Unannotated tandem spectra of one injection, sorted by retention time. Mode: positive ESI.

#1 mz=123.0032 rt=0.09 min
BEGIN PEAKS
62.9788 = 7
64.9969 = 7
78.9452 = 2
79.9817 = 8
84.9614 = 51
86.9534 = 8
90.9027 = 17
95.0082 = 39
102.9674 = 11
104.9714 = 18
105.0025 = 33
108.9912 = 6
123.0028 = 100
END PEAKS

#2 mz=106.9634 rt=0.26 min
BEGIN PEAKS
59.0069 = 58
60.9866 = 36
68.9829 = 6
70.9788 = 100
72.9351 = 2
74.9312 = 15
75.0015 = 74
75.0234 = 5
77.0172 = 6
78.9834 = 18
78.9962 = 11
88.9321 = 7
88.9527 = 78
88.9894 = 17
89.0183 = 20
89.9513 = 15
103.0025 = 5
END PEAKS

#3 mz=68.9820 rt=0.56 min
BEGIN PEAKS
56.9633 = 61
68.9822 = 100
END PEAKS

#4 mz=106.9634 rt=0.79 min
BEGIN PEAKS
58.9676 = 3
59.0067 = 48
60.9851 = 18
62.9905 = 5
68.9836 = 7
70.9802 = 55
74.9292 = 6
75.0035 = 60
77.0033 = 4
77.0158 = 15
78.9854 = 8
83.9772 = 5
88.9531 = 100
88.9808 = 12
89.0175 = 9
89.0575 = 5
93.0111 = 6
END PEAKS

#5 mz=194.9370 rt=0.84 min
BEGIN PEAKS
68.9983 = 7
84.9598 = 100
84.9945 = 3
98.9731 = 8
120.9507 = 11
122.9720 = 10
130.9516 = 6
138.9608 = 13
140.9198 = 6
142.9490 = 9
148.9555 = 10
149.0084 = 6
150.9552 = 5
152.9006 = 4
156.9539 = 15
166.9602 = 15
END PEAKS

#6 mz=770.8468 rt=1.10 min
BEGIN PEAKS
90.9765 = 15
158.9635 = 24
226.9499 = 100
227.9514 = 2
294.9418 = 4
362.9248 = 40
362.9713 = 4
430.9121 = 23
498.9028 = 8
566.8847 = 5
634.8685 = 5
END PEAKS

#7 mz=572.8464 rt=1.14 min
BEGIN PEAKS
186.9097 = 5
232.9062 = 6
254.8986 = 33
300.8921 = 22
322.8858 = 100
350.8335 = 4
368.8801 = 9
384.8282 = 5
390.8153 = 2
390.8711 = 20
412.7998 = 6
458.8604 = 6
554.7991 = 3
END PEAKS

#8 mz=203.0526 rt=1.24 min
BEGIN PEAKS
164.9240 = 24
203.0520 = 100
END PEAKS

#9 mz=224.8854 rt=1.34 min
BEGIN PEAKS
164.9299 = 33
164.9900 = 1
165.0424 = 1
166.9309 = 17
188.9558 = 3
224.8831 = 100
END PEAKS

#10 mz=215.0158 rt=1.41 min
BEGIN PEAKS
96.9207 = 25
96.9400 = 7
125.0189 = 60
215.0131 = 100
END PEAKS

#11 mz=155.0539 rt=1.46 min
BEGIN PEAKS
51.0105 = 6
55.0525 = 24
67.0408 = 32
80.9735 = 21
83.0173 = 18
95.0221 = 20
96.9220 = 100
98.9796 = 12
118.9199 = 23
119.0447 = 2
136.9277 = 15
155.0537 = 13
END PEAKS

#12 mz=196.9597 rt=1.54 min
BEGIN PEAKS
80.9478 = 100
98.9840 = 98
196.9610 = 83
END PEAKS

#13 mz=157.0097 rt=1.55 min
BEGIN PEAKS
58.9601 = 41
98.9173 = 45
101.0242 = 46
111.0545 = 29
113.0527 = 100
114.0684 = 100
114.0998 = 7
120.9228 = 85
128.0824 = 11
138.9421 = 27
END PEAKS

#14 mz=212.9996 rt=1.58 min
BEGIN PEAKS
69.0676 = 100
71.0382 = 20
96.9194 = 44
115.0377 = 94
136.9328 = 5
154.9925 = 54
188.0910 = 5
END PEAKS

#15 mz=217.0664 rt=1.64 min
BEGIN PEAKS
96.9183 = 25
180.9037 = 54
180.9317 = 5
181.8723 = 7
217.0639 = 100
END PEAKS

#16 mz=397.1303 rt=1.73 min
BEGIN PEAKS
80.9455 = 5
82.9446 = 4
134.0179 = 4
162.0498 = 5
164.9286 = 80
180.9036 = 4
203.0521 = 52
217.0668 = 100
238.0680 = 4
244.8701 = 10
268.9395 = 5
300.8022 = 6
304.8321 = 6
309.9633 = 7
324.8217 = 7
331.0008 = 4
334.9160 = 7
361.0193 = 5
END PEAKS

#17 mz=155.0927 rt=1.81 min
BEGIN PEAKS
79.0126 = 19
95.0082 = 28
108.9694 = 2
115.0046 = 5
118.9184 = 46
123.0018 = 17
124.9566 = 12
136.9306 = 100
155.0921 = 43
END PEAKS

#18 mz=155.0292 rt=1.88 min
BEGIN PEAKS
55.0175 = 88
56.0198 = 3
56.9642 = 22
64.9962 = 95
66.9846 = 15
73.0273 = 3
74.0029 = 22
74.0309 = 7
74.9750 = 6
79.9989 = 8
87.0094 = 19
100.9912 = 65
107.0083 = 3
110.9749 = 100
128.9377 = 3
128.9857 = 96
129.9897 = 5
146.9972 = 9
END PEAKS

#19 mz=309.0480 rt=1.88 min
BEGIN PEAKS
82.9459 = 3
100.9919 = 17
110.9730 = 2
128.9857 = 72
129.9892 = 3
135.0035 = 23
145.0184 = 4
146.9939 = 4
164.9785 = 9
173.0109 = 100
174.9941 = 6
189.0052 = 5
198.9232 = 3
201.0063 = 11
205.0285 = 3
210.9787 = 9
218.9346 = 5
219.0170 = 42
END PEAKS

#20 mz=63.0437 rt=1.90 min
BEGIN PEAKS
62.9622 = 100
62.9788 = 16
63.0423 = 35
63.0803 = 1
63.4573 = 2
END PEAKS

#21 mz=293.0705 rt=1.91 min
BEGIN PEAKS
71.0472 = 2
85.0242 = 5
94.9968 = 4
101.0091 = 3
113.0081 = 5
129.0370 = 8
135.0018 = 4
139.0231 = 21
157.0345 = 100
167.0188 = 7
175.0447 = 31
185.0300 = 10
203.0404 = 5
233.0524 = 6
238.8849 = 2
257.8361 = 3
END PEAKS

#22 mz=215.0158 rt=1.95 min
BEGIN PEAKS
96.9204 = 13
99.0420 = 13
124.9689 = 16
136.9251 = 37
136.9800 = 2
146.9814 = 100
147.0365 = 5
168.9766 = 27
END PEAKS

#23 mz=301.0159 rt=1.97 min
BEGIN PEAKS
82.9446 = 17
120.9603 = 6
126.0182 = 3
133.0066 = 6
135.0025 = 6
138.9069 = 5
138.9588 = 4
159.0186 = 5
164.9780 = 100
166.1212 = 3
180.9003 = 6
182.9904 = 7
185.0739 = 6
190.9630 = 6
192.9712 = 5
203.0479 = 4
210.9823 = 47
240.9992 = 8
END PEAKS

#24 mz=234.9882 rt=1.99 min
BEGIN PEAKS
72.9357 = 14
98.9485 = 9
116.9628 = 100
118.9167 = 4
128.9846 = 15
133.9653 = 6
134.9735 = 13
136.9299 = 24
137.0071 = 2
140.9484 = 8
142.9747 = 16
157.0333 = 22
160.9842 = 6
162.9580 = 16
178.9967 = 9
END PEAKS

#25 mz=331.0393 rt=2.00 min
BEGIN PEAKS
72.0829 = 9
98.9178 = 8
102.1266 = 19
128.9865 = 41
150.9790 = 18
160.9906 = 9
168.9762 = 32
173.0117 = 100
174.9915 = 9
180.8998 = 14
195.0067 = 48
201.0057 = 21
203.9269 = 14
219.0096 = 16
232.9582 = 8
240.9095 = 9
241.0040 = 51
284.8876 = 10
END PEAKS

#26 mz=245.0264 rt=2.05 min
BEGIN PEAKS
61.0394 = 18
73.0263 = 21
80.9469 = 27
112.0505 = 7
113.0892 = 7
118.9173 = 13
125.0347 = 35
133.0441 = 9
134.9767 = 16
134.9990 = 11
136.9297 = 100
146.9229 = 12
166.9814 = 14
172.9564 = 6
180.9580 = 23
191.0450 = 19
194.9646 = 14
226.9639 = 35
END PEAKS

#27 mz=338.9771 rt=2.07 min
BEGIN PEAKS
80.9467 = 11
118.9137 = 11
136.9299 = 63
142.9473 = 26
150.9438 = 13
151.0854 = 15
158.9102 = 50
158.9708 = 10
164.9294 = 35
166.9170 = 19
180.9518 = 9
221.0187 = 13
226.9621 = 29
230.9326 = 9
240.9036 = 14
240.9227 = 14
248.9443 = 100
302.9702 = 11
END PEAKS

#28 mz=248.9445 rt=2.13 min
BEGIN PEAKS
162.0815 = 21
162.1060 = 3
162.1500 = 1
171.0263 = 19
171.0984 = 1
189.0193 = 6
203.0351 = 4
212.9729 = 10
230.8480 = 2
230.9238 = 8
230.9503 = 8
230.9787 = 12
234.9368 = 28
235.0181 = 1
248.9456 = 100
END PEAKS

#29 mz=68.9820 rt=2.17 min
BEGIN PEAKS
68.9958 = 100
69.0075 = 45
69.0240 = 7
69.0448 = 28
END PEAKS

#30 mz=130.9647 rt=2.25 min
BEGIN PEAKS
84.9594 = 100
86.9731 = 3
94.9361 = 4
94.9635 = 5
102.9444 = 4
112.9488 = 6
130.9653 = 60
END PEAKS

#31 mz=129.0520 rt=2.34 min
BEGIN PEAKS
56.9630 = 16
68.9972 = 100
71.0488 = 10
85.0288 = 17
87.0034 = 5
97.0051 = 2
END PEAKS

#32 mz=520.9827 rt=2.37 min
BEGIN PEAKS
124.9905 = 26
168.9799 = 14
186.9905 = 41
193.0189 = 16
213.0083 = 16
224.9492 = 9
230.9808 = 100
255.0171 = 25
299.0060 = 28
300.9854 = 12
311.9210 = 14
317.0131 = 34
318.9982 = 10
328.9560 = 29
342.9938 = 19
386.9861 = 11
404.9967 = 63
423.0092 = 91
END PEAKS

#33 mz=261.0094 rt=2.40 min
BEGIN PEAKS
81.0157 = 34
83.0340 = 28
98.9833 = 27
99.0291 = 31
109.0126 = 65
111.0259 = 28
127.0245 = 92
153.0038 = 75
155.0192 = 52
156.9999 = 21
171.0113 = 71
180.0002 = 43
180.9964 = 39
199.1777 = 20
206.9796 = 100
211.0016 = 55
225.0162 = 23
228.9984 = 22
END PEAKS

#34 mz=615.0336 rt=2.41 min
BEGIN PEAKS
81.0281 = 7
124.9925 = 29
127.0057 = 10
141.0185 = 17
168.9800 = 28
186.9913 = 19
198.9792 = 10
212.9990 = 9
227.0250 = 15
230.9811 = 34
237.0054 = 9
256.9949 = 13
317.0170 = 30
318.9991 = 22
361.0116 = 39
404.9962 = 100
423.0063 = 92
446.9650 = 8
END PEAKS

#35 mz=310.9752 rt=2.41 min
BEGIN PEAKS
72.0787 = 9
84.0813 = 3
88.0369 = 13
124.9372 = 16
129.0184 = 9
129.1007 = 8
136.9308 = 13
142.9471 = 100
170.9438 = 3
178.8858 = 16
180.9938 = 6
192.0006 = 8
212.9927 = 7
249.0402 = 7
266.1373 = 5
274.9671 = 5
276.0884 = 8
290.9665 = 3
END PEAKS

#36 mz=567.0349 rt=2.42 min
BEGIN PEAKS
124.9878 = 24
206.9810 = 100
215.0155 = 38
224.9933 = 18
251.0070 = 22
267.0020 = 53
293.0180 = 64
294.9962 = 35
318.9974 = 46
319.9988 = 26
334.9847 = 32
337.0107 = 34
362.9891 = 29
374.9041 = 29
381.0017 = 28
399.0069 = 41
435.2123 = 20
460.9535 = 23
END PEAKS

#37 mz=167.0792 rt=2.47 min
BEGIN PEAKS
69.0610 = 4
82.9819 = 17
84.9589 = 100
84.9887 = 6
96.9933 = 30
102.9395 = 24
102.9813 = 5
103.9781 = 16
116.9734 = 16
120.9524 = 68
121.9900 = 10
144.9406 = 19
144.9624 = 2
149.0627 = 16
152.9495 = 16
160.9740 = 9
167.0771 = 48
END PEAKS

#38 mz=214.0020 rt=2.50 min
BEGIN PEAKS
96.0092 = 11
121.9919 = 11
122.0399 = 1
129.0479 = 1
140.0007 = 4
152.0280 = 6
158.9900 = 3
167.9949 = 17
168.1926 = 2
181.9304 = 8
196.9891 = 5
214.0001 = 100
END PEAKS

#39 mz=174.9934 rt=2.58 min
BEGIN PEAKS
56.9619 = 8
104.9088 = 1
111.0048 = 4
128.9823 = 25
129.0194 = 25
129.1307 = 1
139.0017 = 29
142.9994 = 2
143.0298 = 4
146.9562 = 2
147.0273 = 21
156.9271 = 6
156.9716 = 11
157.0122 = 21
157.0836 = 2
170.8434 = 2
174.9918 = 100
END PEAKS

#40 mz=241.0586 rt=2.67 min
BEGIN PEAKS
55.0520 = 6
61.0395 = 100
76.9268 = 4
84.0794 = 4
88.9801 = 2
150.9426 = 3
151.9826 = 3
181.0248 = 68
190.9594 = 4
END PEAKS

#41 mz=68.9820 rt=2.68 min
BEGIN PEAKS
52.3344 = 23
64.8003 = 10
68.9829 = 100
END PEAKS

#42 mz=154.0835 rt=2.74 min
BEGIN PEAKS
90.9039 = 100
106.0004 = 67
127.9232 = 8
136.0752 = 33
END PEAKS

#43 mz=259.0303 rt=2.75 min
BEGIN PEAKS
94.9964 = 7
97.0124 = 7
113.0092 = 19
127.0226 = 3
140.9245 = 7
141.0022 = 30
141.0135 = 35
156.9796 = 7
159.0132 = 9
160.9704 = 5
169.0369 = 4
180.9949 = 5
194.9613 = 12
195.0143 = 40
197.0270 = 17
213.0244 = 5
223.0076 = 100
241.0169 = 43
END PEAKS

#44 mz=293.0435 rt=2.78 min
BEGIN PEAKS
56.9632 = 29
93.0134 = 40
114.9949 = 66
133.0068 = 77
138.9682 = 96
147.0171 = 72
156.9855 = 37
160.9987 = 100
161.0996 = 25
171.0029 = 37
174.9541 = 54
175.0209 = 43
187.0238 = 57
215.0147 = 18
249.1387 = 20
257.0023 = 30
261.0187 = 32
275.0246 = 27
END PEAKS

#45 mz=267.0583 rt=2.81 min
BEGIN PEAKS
123.0669 = 17
135.0147 = 88
135.0650 = 3
143.0548 = 18
149.0189 = 16
156.9760 = 56
162.9953 = 36
164.9240 = 20
177.0358 = 16
187.9206 = 9
207.0207 = 39
217.0270 = 30
220.9103 = 15
221.0304 = 45
235.0801 = 20
258.8352 = 12
267.0580 = 100
END PEAKS

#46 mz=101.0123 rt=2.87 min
BEGIN PEAKS
55.0166 = 36
56.9652 = 14
68.9815 = 100
73.0280 = 26
END PEAKS

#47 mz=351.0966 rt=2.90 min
BEGIN PEAKS
132.1025 = 16
145.0414 = 16
160.9596 = 12
186.9700 = 10
192.9910 = 19
199.0519 = 9
203.0208 = 100
204.9322 = 16
214.9699 = 16
218.9085 = 14
218.9939 = 18
220.0236 = 13
226.0456 = 8
247.0477 = 14
253.8833 = 9
255.9869 = 10
270.9732 = 13
299.0038 = 14
END PEAKS

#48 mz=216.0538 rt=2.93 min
BEGIN PEAKS
71.0660 = 17
84.9594 = 86
97.0159 = 32
101.9862 = 25
108.0087 = 18
109.0343 = 7
111.9423 = 7
122.0246 = 13
124.0421 = 24
140.0390 = 43
151.9032 = 10
152.1034 = 6
153.0218 = 100
153.9109 = 15
155.9058 = 10
170.0481 = 50
184.9152 = 8
198.0941 = 7
END PEAKS

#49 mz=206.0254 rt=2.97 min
BEGIN PEAKS
56.9642 = 47
69.9818 = 13
73.0547 = 9
84.9594 = 18
114.0071 = 8
124.0423 = 94
128.9820 = 19
130.0844 = 13
143.8759 = 8
155.9749 = 7
170.0447 = 100
188.0302 = 10
END PEAKS

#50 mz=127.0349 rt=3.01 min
BEGIN PEAKS
64.9968 = 30
69.0343 = 5
75.0017 = 73
75.0338 = 2
76.9243 = 14
76.9967 = 11
79.0129 = 32
82.9783 = 29
95.0072 = 100
118.9219 = 29
127.0345 = 5
END PEAKS

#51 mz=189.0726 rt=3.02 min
BEGIN PEAKS
56.9638 = 78
84.9598 = 100
86.0625 = 6
86.0975 = 7
86.9748 = 83
100.9894 = 25
109.0625 = 15
123.0664 = 5
128.9776 = 6
134.9413 = 12
138.9216 = 5
138.9617 = 9
143.0015 = 85
152.8993 = 12
152.9791 = 10
171.0597 = 25
180.9041 = 7
189.0735 = 22
END PEAKS

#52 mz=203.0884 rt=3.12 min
BEGIN PEAKS
80.9462 = 1
98.9807 = 1
152.9487 = 2
156.9775 = 7
159.0894 = 2
164.9298 = 3
166.9976 = 1
170.9174 = 3
170.9294 = 2
170.9931 = 7
184.8866 = 2
184.9256 = 1
184.9380 = 4
184.9682 = 8
185.0047 = 35
186.9021 = 8
186.9957 = 2
203.0887 = 100
END PEAKS

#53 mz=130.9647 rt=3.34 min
BEGIN PEAKS
84.9595 = 100
98.9853 = 3
130.9623 = 29
END PEAKS

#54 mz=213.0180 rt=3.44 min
BEGIN PEAKS
82.9459 = 7
84.9599 = 100
97.1004 = 13
109.9735 = 5
116.9324 = 11
123.0296 = 6
123.1138 = 7
134.9411 = 10
134.9553 = 3
136.9330 = 23
149.9247 = 3
150.8711 = 12
150.8953 = 3
167.0109 = 11
180.9179 = 4
184.0783 = 9
210.1570 = 4
213.0166 = 9
END PEAKS

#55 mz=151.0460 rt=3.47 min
BEGIN PEAKS
87.8698 = 1
116.9803 = 9
118.9454 = 8
118.9852 = 14
119.0039 = 11
119.0333 = 1
132.8891 = 27
132.9554 = 17
133.0219 = 8
133.0307 = 7
133.1034 = 1
151.0445 = 100
END PEAKS

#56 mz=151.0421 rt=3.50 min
BEGIN PEAKS
55.0155 = 4
55.0246 = 1
86.9534 = 5
94.9601 = 7
114.9697 = 8
116.9840 = 8
118.9864 = 12
119.0080 = 5
122.9456 = 20
132.8882 = 20
132.8995 = 27
132.9565 = 21
132.9977 = 1
133.0282 = 7
133.0642 = 1
134.9865 = 17
151.0392 = 100
END PEAKS

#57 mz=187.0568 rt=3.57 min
BEGIN PEAKS
56.9644 = 22
58.0641 = 32
74.9317 = 29
87.9524 = 7
114.9951 = 7
118.9190 = 16
124.9632 = 6
124.9883 = 11
132.0495 = 3
136.9302 = 100
140.9196 = 15
145.9257 = 11
150.9894 = 11
168.9864 = 15
187.0572 = 34
END PEAKS

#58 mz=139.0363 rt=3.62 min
BEGIN PEAKS
74.9321 = 23
84.9562 = 25
88.9535 = 100
88.9883 = 4
90.9919 = 21
91.0050 = 6
95.0369 = 60
111.0135 = 16
136.9299 = 32
END PEAKS

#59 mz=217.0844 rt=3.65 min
BEGIN PEAKS
71.0453 = 30
99.0440 = 100
127.0331 = 81
139.0244 = 75
141.0363 = 72
152.9034 = 26
155.9014 = 84
166.9973 = 64
167.0185 = 46
168.9367 = 30
182.9149 = 27
184.8191 = 51
184.9558 = 47
198.9320 = 67
198.9771 = 87
199.0679 = 83
204.9056 = 45
208.9240 = 30
END PEAKS

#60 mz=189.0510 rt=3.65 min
BEGIN PEAKS
56.9645 = 74
74.9307 = 18
84.9601 = 96
100.9921 = 100
116.9288 = 32
120.9525 = 14
126.9843 = 15
134.8911 = 32
138.9338 = 25
138.9601 = 46
139.0228 = 28
140.9369 = 36
142.9986 = 28
145.0162 = 16
152.9014 = 38
152.9792 = 100
156.9366 = 30
171.0621 = 12
END PEAKS

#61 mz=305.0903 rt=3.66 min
BEGIN PEAKS
128.0726 = 10
139.0366 = 22
145.0157 = 71
189.0422 = 100
204.9061 = 16
236.9232 = 10
240.9079 = 10
244.9006 = 13
250.9134 = 24
254.9359 = 13
259.1057 = 9
260.8886 = 14
267.0286 = 17
268.8731 = 15
268.9063 = 12
284.8379 = 15
286.9171 = 14
305.0918 = 34
END PEAKS

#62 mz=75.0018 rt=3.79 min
BEGIN PEAKS
74.9308 = 100
75.0022 = 28
75.0432 = 16
75.0688 = 2
75.0965 = 1
END PEAKS

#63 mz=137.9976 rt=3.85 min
BEGIN PEAKS
84.9592 = 100
118.9196 = 32
END PEAKS

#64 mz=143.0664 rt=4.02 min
BEGIN PEAKS
67.8997 = 6
74.9271 = 42
75.0029 = 43
75.8934 = 6
76.9249 = 40
78.9514 = 7
84.9623 = 54
92.9663 = 45
96.9571 = 13
98.0596 = 26
108.9661 = 30
110.9798 = 100
111.0250 = 2
119.9945 = 23
124.9205 = 6
124.9840 = 49
136.9317 = 65
136.9745 = 3
END PEAKS

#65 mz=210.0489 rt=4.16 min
BEGIN PEAKS
58.9600 = 45
58.9868 = 2
84.9590 = 14
105.0662 = 30
105.1152 = 1
113.9892 = 12
120.0756 = 8
130.9418 = 12
160.0413 = 31
160.0946 = 1
162.9697 = 3
166.0812 = 22
178.9706 = 8
210.0503 = 100
END PEAKS

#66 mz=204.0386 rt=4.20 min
BEGIN PEAKS
56.9652 = 23
60.0794 = 20
67.9803 = 82
83.9754 = 22
84.9614 = 28
85.0271 = 20
125.9597 = 19
137.9801 = 23
141.9190 = 29
144.1024 = 42
153.9776 = 72
158.0259 = 18
159.0125 = 31
160.0424 = 100
167.9930 = 49
172.9857 = 39
186.0170 = 20
186.0583 = 19
END PEAKS

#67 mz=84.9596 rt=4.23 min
BEGIN PEAKS
56.9632 = 9
57.0344 = 10
57.0755 = 1
84.9588 = 100
END PEAKS

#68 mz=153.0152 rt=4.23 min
BEGIN PEAKS
68.9807 = 15
84.9568 = 97
88.9074 = 11
88.9554 = 42
88.9809 = 17
90.9941 = 45
102.9432 = 31
102.9965 = 100
104.9592 = 93
105.0074 = 19
107.0274 = 53
120.9541 = 81
121.0045 = 60
122.9670 = 33
135.0194 = 14
136.0121 = 22
136.0364 = 18
136.9306 = 40
END PEAKS

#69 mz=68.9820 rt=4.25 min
BEGIN PEAKS
68.9814 = 100
69.0124 = 7
END PEAKS

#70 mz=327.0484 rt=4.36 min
BEGIN PEAKS
84.9582 = 6
98.0324 = 9
132.0778 = 7
164.9971 = 100
175.0406 = 7
211.0028 = 25
237.0185 = 16
251.0297 = 11
258.9382 = 6
263.0323 = 6
276.8790 = 9
281.0473 = 8
290.8867 = 22
290.9321 = 7
292.1131 = 10
298.8721 = 9
300.8711 = 10
308.9113 = 12
END PEAKS

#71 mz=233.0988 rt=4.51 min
BEGIN PEAKS
58.9585 = 27
74.9299 = 9
84.9572 = 19
85.0266 = 26
118.9206 = 18
124.9924 = 8
125.0088 = 9
130.9975 = 8
136.9299 = 6
157.0403 = 22
174.0795 = 9
178.8782 = 7
184.9235 = 8
196.8983 = 15
201.0721 = 8
214.8824 = 8
215.0882 = 100
233.0980 = 47
END PEAKS

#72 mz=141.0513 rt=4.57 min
BEGIN PEAKS
58.9530 = 14
72.0806 = 17
76.9269 = 100
78.9826 = 13
79.0120 = 20
80.9447 = 24
80.9914 = 13
81.0357 = 26
82.9417 = 23
82.9786 = 12
90.9796 = 41
92.9923 = 18
95.0063 = 16
103.0108 = 19
108.9726 = 16
109.0226 = 32
113.0630 = 13
122.9872 = 22
END PEAKS

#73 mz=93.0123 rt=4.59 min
BEGIN PEAKS
75.0004 = 22
75.0274 = 1
90.9983 = 2
93.0127 = 100
END PEAKS

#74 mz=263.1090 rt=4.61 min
BEGIN PEAKS
172.9970 = 4
174.1482 = 4
174.9058 = 11
198.9550 = 12
203.0539 = 7
226.8423 = 2
226.8867 = 5
227.0421 = 5
230.9007 = 3
230.9355 = 3
230.9820 = 14
231.0802 = 6
244.9118 = 14
244.9385 = 7
244.9709 = 21
245.1020 = 2
246.9018 = 3
263.1088 = 100
END PEAKS

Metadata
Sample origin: Mus musculus
Mass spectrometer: 6545 Q-TOF LC/MS
Study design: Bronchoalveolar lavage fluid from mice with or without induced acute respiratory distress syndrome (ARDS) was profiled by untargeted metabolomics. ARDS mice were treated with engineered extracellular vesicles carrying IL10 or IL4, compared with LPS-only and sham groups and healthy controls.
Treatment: sham (no EV treatment)
Latitude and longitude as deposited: 40.00 N, 83.02 W
Extract: chloroform-methanol-water (1:3:1)
Material: bronchoalveolar lavage fluid
Health: ARDS model
Data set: Metadata upload MSV000089900 -GNPS - Untargeted metabolomics of mice BALF (treatment of ARDS with engineered EVs) (POSITIVE mode)
Tags: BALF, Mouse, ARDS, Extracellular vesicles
